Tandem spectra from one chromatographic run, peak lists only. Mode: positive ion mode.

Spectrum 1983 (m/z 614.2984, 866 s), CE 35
{231.1342, 5}
{306.9699, 5}
{349.2919, 11}
{351.2909, 5}
{355.1981, 29}
{356.1261, 38}
{387.6968, 6}
{392.1530, 4}
{397.1298, 4}
{406.2236, 25}
{409.1127, 17}
{410.1435, 100}
{415.3975, 5}
{421.2281, 5}
{422.1921, 5}
{436.1290, 5}
{437.9973, 14}
{451.4643, 6}
{475.0280, 9}
{484.1246, 38}
{485.3006, 54}
{497.8223, 11}
{510.1459, 6}
{521.4433, 6}
{522.8276, 12}
{526.3690, 8}
{567.8524, 10}
{596.4440, 12}

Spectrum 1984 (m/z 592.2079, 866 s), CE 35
{203.2355, 17}
{245.2282, 47}
{290.9120, 30}
{310.2686, 34}
{313.1353, 16}
{329.2029, 14}
{338.2984, 29}
{393.3704, 16}
{397.9837, 54}
{400.3849, 15}
{402.4229, 12}
{405.4108, 19}
{410.1760, 42}
{415.1356, 11}
{430.0049, 12}
{442.1739, 14}
{458.1195, 21}
{464.2458, 29}
{469.2164, 15}
{471.1278, 35}
{476.1628, 34}
{502.4369, 27}
{530.1884, 42}
{531.5822, 42}
{548.4800, 49}
{555.6023, 17}
{573.0543, 75}
{574.2298, 100}

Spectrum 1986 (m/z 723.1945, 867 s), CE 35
{254.7620, 17}
{307.1224, 18}
{317.1269, 36}
{321.2424, 15}
{338.2347, 19}
{376.8705, 38}
{381.1100, 15}
{441.1442, 13}
{490.5031, 23}
{501.1273, 44}
{519.2007, 79}
{520.5202, 16}
{542.8721, 48}
{588.9034, 27}
{624.3717, 63}
{641.5901, 28}
{662.3463, 28}
{663.3509, 65}
{664.2463, 21}
{676.4441, 50}
{678.9810, 28}
{687.7315, 19}
{704.1454, 51}
{706.1097, 100}

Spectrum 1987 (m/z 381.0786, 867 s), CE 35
{201.0213, 100}
{201.9950, 13}
{219.0682, 92}
{220.0516, 6}
{247.0511, 7}
{251.1713, 8}
{252.2431, 7}
{290.8599, 6}
{319.0422, 16}
{344.3297, 5}
{345.0943, 12}
{346.0376, 4}
{363.1009, 60}
{364.0979, 14}

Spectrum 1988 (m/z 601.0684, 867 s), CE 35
{277.0228, 16}
{306.9088, 9}
{318.9731, 8}
{329.0372, 5}
{347.0392, 4}
{378.9574, 27}
{397.0557, 25}
{402.9313, 5}
{421.0728, 32}
{425.1777, 5}
{439.0942, 100}
{583.2736, 6}

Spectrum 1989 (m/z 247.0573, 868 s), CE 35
{187.1478, 4}
{201.0386, 24}
{228.9676, 100}
{232.0325, 8}

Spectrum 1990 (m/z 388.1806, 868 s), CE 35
{145.0113, 10}
{162.9488, 25}
{208.8346, 100}
{226.2382, 7}
{283.8125, 4}
{288.8700, 5}
{324.9395, 79}
{344.2682, 5}
{370.1522, 25}
{370.8504, 21}
{379.0250, 5}

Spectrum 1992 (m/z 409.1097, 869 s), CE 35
{170.8916, 6}
{200.0392, 6}
{216.9760, 10}
{225.0824, 10}
{231.0791, 10}
{248.8778, 13}
{260.9837, 27}
{263.1317, 25}
{272.9953, 15}
{280.2621, 7}
{289.2024, 7}
{290.7444, 16}
{303.0606, 11}
{303.9499, 28}
{304.9560, 21}
{307.2110, 30}
{319.0088, 9}
{321.1293, 25}
{330.9305, 7}
{334.2130, 6}
{337.3929, 15}
{344.9074, 8}
{349.0787, 16}
{363.0026, 34}
{373.2240, 12}
{378.9188, 8}
{389.8289, 6}
{391.1374, 100}

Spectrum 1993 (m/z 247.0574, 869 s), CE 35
{173.0054, 4}
{201.1384, 16}
{229.0487, 100}
{232.0755, 9}

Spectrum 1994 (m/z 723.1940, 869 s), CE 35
{297.0141, 41}
{373.1648, 14}
{380.1443, 24}
{518.6867, 57}
{581.9768, 26}
{590.6098, 34}
{591.7339, 30}
{593.2851, 17}
{593.8909, 46}
{625.0516, 100}
{629.2420, 91}
{663.2942, 61}
{704.7635, 30}
{705.5162, 65}

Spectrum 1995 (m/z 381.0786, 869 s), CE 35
{200.9949, 100}
{202.1548, 5}
{218.9820, 90}
{220.0364, 14}
{243.2645, 7}
{291.2653, 4}
{318.8364, 10}
{319.9956, 6}
{345.1400, 12}
{363.0780, 55}
{364.0555, 17}

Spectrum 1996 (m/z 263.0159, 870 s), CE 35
{146.9155, 5}
{149.0419, 5}
{165.1828, 4}
{190.8698, 9}
{200.8112, 11}
{203.0257, 5}
{206.9881, 4}
{217.0212, 100}
{227.0748, 10}
{234.7549, 14}
{245.1343, 76}
{246.1285, 8}

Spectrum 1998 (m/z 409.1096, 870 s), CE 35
{130.0364, 8}
{138.1620, 4}
{187.0902, 6}
{198.9333, 4}
{260.9375, 28}
{263.1414, 27}
{273.0137, 8}
{284.7459, 4}
{291.0274, 12}
{303.0096, 5}
{304.1284, 30}
{305.0943, 18}
{307.3362, 18}
{317.0354, 8}
{321.1258, 10}
{331.1779, 4}
{336.9744, 4}
{349.0251, 16}
{362.9828, 24}
{373.2098, 6}
{390.3991, 10}
{391.0758, 100}

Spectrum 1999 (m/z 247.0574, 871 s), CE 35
{201.1676, 10}
{229.1149, 100}
{232.2706, 4}
{237.1211, 5}

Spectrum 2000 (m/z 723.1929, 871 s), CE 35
{321.0453, 23}
{397.9692, 26}
{510.0452, 26}
{531.3273, 98}
{588.9577, 100}
{592.1247, 46}
{619.1522, 61}
{626.3320, 90}
{631.2556, 11}
{663.3809, 28}
{691.2623, 28}
{705.2748, 82}
{705.9354, 78}

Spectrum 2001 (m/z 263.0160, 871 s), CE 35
{116.0333, 5}
{143.8435, 5}
{157.0729, 5}
{173.0022, 9}
{177.0780, 7}
{188.9961, 5}
{191.0321, 7}
{199.0426, 6}
{200.9989, 5}
{207.2380, 7}
{217.0255, 100}
{219.0778, 7}
{227.0786, 8}
{228.0212, 4}
{230.9726, 4}
{234.9836, 17}
{244.3055, 17}
{245.0175, 53}
{246.0201, 11}

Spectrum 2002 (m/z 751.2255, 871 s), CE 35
{432.1709, 22}
{499.2440, 33}
{508.0630, 12}
{524.1764, 38}
{528.8256, 41}
{559.0453, 100}
{568.9584, 72}
{571.1530, 19}
{589.3011, 27}
{614.9166, 20}
{652.8425, 16}
{724.6425, 33}

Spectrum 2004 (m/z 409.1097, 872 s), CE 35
{186.9553, 6}
{188.9541, 8}
{216.8956, 6}
{245.9804, 12}
{261.0203, 36}
{262.9022, 27}
{272.8996, 14}
{278.9781, 6}
{280.9580, 12}
{285.0486, 11}
{287.0804, 7}
{291.1257, 8}
{302.8109, 11}
{303.8859, 6}
{305.0625, 18}
{307.0661, 6}
{317.1251, 8}
{319.0020, 9}
{320.2938, 7}
{321.1111, 12}
{327.0869, 18}
{334.0146, 6}
{337.0606, 6}
{363.0005, 40}
{373.1257, 7}
{377.2895, 8}
{390.1538, 13}
{391.0550, 100}

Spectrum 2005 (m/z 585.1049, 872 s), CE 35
{176.0276, 10}
{283.2881, 5}
{303.1068, 14}
{318.9815, 4}
{320.8509, 4}
{361.0609, 6}
{376.2911, 5}
{377.1782, 22}
{381.2437, 100}
{399.0679, 4}
{405.1253, 11}
{408.9388, 7}
{410.9902, 4}
{423.1395, 26}
{445.2772, 4}
{451.1187, 40}
{453.3964, 9}
{456.2559, 55}
{485.1640, 5}
{489.1751, 11}
{493.0792, 19}
{495.1714, 4}
{504.7634, 6}
{523.1284, 8}
{549.3718, 5}
{566.4626, 8}
{567.2656, 25}

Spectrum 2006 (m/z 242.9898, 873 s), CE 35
{80.0639, 5}
{84.0816, 22}
{85.0590, 11}
{126.9890, 7}
{128.1566, 25}
{129.0741, 23}
{132.0543, 31}
{138.1844, 5}
{139.0992, 8}
{144.0452, 16}
{145.1517, 19}
{153.0467, 5}
{160.0907, 5}
{161.1755, 9}
{175.1219, 5}
{183.0552, 5}
{194.9699, 15}
{196.0539, 34}
{197.0949, 100}
{198.1720, 26}
{202.0675, 27}
{212.1747, 10}
{212.9035, 6}
{214.2337, 9}
{220.0040, 9}
{223.8775, 11}
{225.0493, 94}
{226.2658, 6}

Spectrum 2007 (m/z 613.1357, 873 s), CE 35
{243.2647, 4}
{320.8957, 5}
{337.0971, 5}
{355.1637, 91}
{360.9876, 7}
{400.3664, 5}
{405.0729, 49}
{409.1511, 27}
{415.2918, 4}
{437.2344, 10}
{450.3426, 9}
{451.3715, 5}
{466.2477, 5}
{478.8403, 15}
{480.3047, 16}
{481.2529, 9}
{484.1141, 100}
{522.7558, 7}
{549.2118, 5}
{551.0183, 4}
{567.2573, 8}
{594.4014, 7}
{595.3665, 38}

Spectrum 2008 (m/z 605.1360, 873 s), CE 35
{397.1410, 100}
{471.1551, 6}

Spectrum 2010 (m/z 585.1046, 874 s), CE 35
{259.9290, 8}
{290.8410, 7}
{313.3490, 8}
{316.0924, 10}
{320.7239, 8}
{358.9884, 8}
{362.9155, 13}
{377.0902, 39}
{381.1945, 100}
{387.2772, 7}
{393.1224, 6}
{405.1666, 12}
{409.0092, 13}
{411.2035, 6}
{413.2601, 8}
{422.2505, 7}
{423.2068, 6}
{439.0670, 11}
{451.1439, 40}
{453.5062, 15}
{455.1459, 10}
{456.2841, 30}
{487.2062, 9}
{493.2435, 11}
{523.0115, 11}
{549.3231, 17}
{566.9037, 50}
{567.5859, 10}

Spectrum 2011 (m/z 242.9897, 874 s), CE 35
{83.9340, 12}
{85.0068, 8}
{86.0867, 5}
{98.1009, 4}
{129.1731, 10}
{131.9982, 25}
{145.1853, 10}
{151.8220, 5}
{168.0602, 6}
{168.9503, 5}
{182.8344, 13}
{184.0598, 5}
{196.1434, 18}
{197.1583, 71}
{202.0927, 18}
{219.9163, 6}
{225.1137, 100}
{227.2148, 5}

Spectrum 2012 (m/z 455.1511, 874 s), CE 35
{349.0982, 12}
{351.1840, 4}
{393.1126, 5}
{419.0303, 8}
{437.1207, 100}

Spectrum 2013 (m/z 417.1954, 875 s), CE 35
{150.1263, 12}
{187.0606, 23}
{208.9086, 8}
{212.1976, 12}
{212.9693, 11}
{231.1512, 20}
{255.0126, 10}
{270.2829, 12}
{283.8633, 10}
{295.2433, 18}
{300.7418, 6}
{302.1008, 26}
{312.9122, 63}
{315.3424, 18}
{319.1200, 7}
{325.1636, 6}
{326.7253, 17}
{328.2464, 9}
{365.1707, 7}
{371.1510, 30}
{373.3219, 18}
{374.3062, 6}
{375.9901, 11}
{394.2410, 14}
{398.6728, 51}
{399.2914, 100}
{400.3057, 54}
{408.2359, 24}

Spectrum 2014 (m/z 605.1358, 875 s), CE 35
{397.0517, 100}

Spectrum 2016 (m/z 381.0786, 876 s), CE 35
{179.1938, 6}
{201.0482, 100}
{219.1166, 81}
{251.1435, 25}
{291.1840, 6}
{305.0328, 6}
{319.0009, 18}
{334.0876, 4}
{337.1152, 6}
{345.1011, 10}
{363.0628, 66}

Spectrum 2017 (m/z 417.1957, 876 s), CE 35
{169.1221, 32}
{187.1402, 9}
{212.1412, 15}
{231.2119, 11}
{269.0628, 6}
{281.1046, 5}
{285.1881, 5}
{287.1182, 5}
{295.1506, 5}
{302.2046, 35}
{312.1399, 7}
{313.1317, 20}
{319.1125, 12}
{325.1213, 13}
{326.7167, 4}
{328.3463, 6}
{329.2274, 8}
{330.1668, 15}
{334.1566, 4}
{335.9649, 6}
{370.9153, 18}
{373.2685, 10}
{379.0474, 4}
{381.2571, 5}
{385.3273, 5}
{399.0419, 100}
{400.2787, 22}
{407.4431, 7}

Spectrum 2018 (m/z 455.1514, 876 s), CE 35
{349.1486, 15}
{351.0942, 5}
{393.0341, 7}
{419.1561, 13}
{437.0259, 100}

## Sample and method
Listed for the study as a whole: Petroselinum crispum, blank sample
Mass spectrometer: LTQ-FT (Thermo Fisher Scientific)
Run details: cultivar: Paramount; organism: Petroselinum crispum; tissue: shoot; treatment: cultivation shelf grown
Title: LC-MS analysis of parsley
